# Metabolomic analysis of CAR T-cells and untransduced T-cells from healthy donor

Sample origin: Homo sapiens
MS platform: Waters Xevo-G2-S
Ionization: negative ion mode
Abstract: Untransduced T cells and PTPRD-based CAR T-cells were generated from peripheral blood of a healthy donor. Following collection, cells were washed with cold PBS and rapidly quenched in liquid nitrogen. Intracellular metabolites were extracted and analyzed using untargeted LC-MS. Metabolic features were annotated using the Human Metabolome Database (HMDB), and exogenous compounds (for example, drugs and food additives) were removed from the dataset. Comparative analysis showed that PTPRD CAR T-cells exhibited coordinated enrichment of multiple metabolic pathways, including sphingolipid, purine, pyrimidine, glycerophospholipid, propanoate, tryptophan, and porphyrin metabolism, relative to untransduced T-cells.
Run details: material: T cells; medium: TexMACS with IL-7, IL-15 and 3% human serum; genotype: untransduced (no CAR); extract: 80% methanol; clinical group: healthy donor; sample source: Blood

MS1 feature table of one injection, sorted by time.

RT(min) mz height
13.46 607.108 4.2e3
13.46 611.164 3.8e3
13.46 283.200 3.7e3
13.47 1013.150 2.1e4
13.47 645.170 1.5e4
13.47 368.909 6.2e3
13.47 414.337 4.4e3
13.49 313.177 2.4e4
13.49 544.323 1.3e4
13.51 1077.164 1.7e4
13.51 468.987 1.3e4
13.51 230.162 3.8e3
13.52 512.316 1.9e4
13.52 456.877 5.3e3
13.52 528.851 4.9e3
13.52 445.160 4.1e3
13.52 197.033 4.0e3
13.54 285.216 2.4e4
13.54 455.158 1.5e4
13.54 307.199 1.0e4
13.56 383.254 2.8e4
13.56 529.165 1.8e4
13.56 451.241 8.8e3
13.58 381.178 2.0e4
13.58 297.083 1.3e4
13.58 267.155 4.3e3
13.59 328.196 9.1e3
13.59 441.143 7.0e3
13.59 558.921 5.7e3
13.59 660.845 4.5e3
13.59 335.233 4.2e3
13.61 461.175 2.9e4
13.61 471.130 7.2e3
13.61 279.172 5.6e3
13.63 597.154 1.3e4
13.63 462.893 5.6e3
13.63 322.902 5.3e3
13.63 321.184 4.9e3
13.63 466.879 3.8e3
13.64 709.185 1.0e4
13.64 469.171 5.9e3
13.64 726.176 5.7e3
13.64 524.865 4.9e3
13.66 1077.164 2.3e4
13.66 333.146 7.9e3
13.66 349.143 5.8e3
13.66 530.170 4.0e3
13.68 1141.180 6.2e3
13.70 297.083 2.0e4
13.70 462.179 6.1e3
13.71 342.213 4.4e3
13.71 349.254 3.9e3
13.73 566.269 2.9e4
13.73 309.083 2.5e4
13.73 368.905 6.3e3
13.75 619.310 1.7e4
13.75 347.127 7.3e3
13.75 534.864 3.8e3
13.76 387.047 2.0e4
13.76 537.163 5.0e3
13.78 270.218 2.3e4
13.78 667.492 2.1e4
13.78 337.213 2.1e4
13.78 269.221 1.7e4
13.78 338.211 9.8e3
13.78 467.365 4.7e3
13.78 376.228 3.9e3
13.80 510.884 1.4e4
13.80 317.224 5.5e3
13.80 507.146 4.7e3
13.82 315.206 2.3e4
13.82 383.196 1.0e4
13.82 442.978 9.4e3
13.82 290.149 6.5e3
13.82 409.203 4.1e3
13.82 388.887 3.8e3
13.83 371.256 2.8e4
13.83 512.317 1.9e4
13.83 512.880 1.2e4
13.83 439.157 6.8e3
13.83 620.314 5.5e3
13.83 421.208 5.0e3
13.83 649.128 4.6e3
13.85 184.014 7.5e3
13.85 469.175 7.4e3
13.85 279.175 7.2e3
13.85 129.981 6.6e3
13.85 592.855 4.6e3
13.87 267.205 2.0e4
13.87 229.189 8.0e3
13.87 575.139 3.9e3
13.88 191.950 4.4e3
13.90 380.990 1.2e4
13.90 395.184 9.3e3
13.90 631.393 5.6e3
13.92 665.476 1.2e4
13.92 666.860 4.6e3
13.92 354.217 4.4e3
13.94 363.227 2.0e4
13.94 538.334 1.1e4
